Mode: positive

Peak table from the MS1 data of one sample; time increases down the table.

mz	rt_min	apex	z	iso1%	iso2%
433.031	0.60	2.8e3	-	-	-
401.060	0.60	2.8e3	-	-	-
433.203	0.60	2.8e3	-	-	-
346.536	0.60	2.6e3	-	-	-
182.528	0.60	2.5e3	-	-	-
357.036	0.60	1.4e4	1	21	-
409.000	0.60	7.1e3	-	-	-
137.891	0.60	6.2e3	-	-	-
156.021	0.60	5.7e3	2	19	-
260.516	0.60	5.1e3	-	-	-
120.020	0.60	4.5e3	-	-	-
320.545	0.60	4.5e3	2	40	-
466.099	0.60	3.5e3	1	31	-
251.071	0.60	3.2e3	-	-	-
617.993	0.60	3.1e3	-	-	-
300.012	0.60	2.8e3	-	-	-
272.967	0.61	1.1e4	-	-	-
374.025	0.61	1.1e4	-	-	-
295.064	0.61	9.5e3	1	16	-
117.520	0.61	8.6e3	-	-	-
311.032	0.61	6.7e3	-	-	-
443.189	0.61	4.1e3	1	19	-
108.514	0.61	3.8e3	-	-	-
223.005	0.61	2.7e3	-	-	-
239.009	0.61	5.5e3	-	-	-
126.524	0.61	3.4e3	-	-	-
350.954	0.62	3.0e3	-	-	-
317.983	0.64	3.0e3	-	-	-
128.951	0.64	1.3e4	-	-	-
229.155	0.64	6.9e3	-	-	-
317.979	0.64	3.0e3	-	-	-
162.008	0.65	3.6e3	-	-	-
112.978	0.65	3.0e3	-	-	-
256.633	0.65	2.9e3	-	-	-
218.980	0.66	2.9e3	-	-	-
313.063	0.66	2.5e3	-	-	-
216.086	0.67	2.7e3	-	-	-
320.946	0.67	2.6e3	-	-	-
405.208	0.68	1.2e4	1	17	-
208.065	0.68	5.3e3	-	-	-
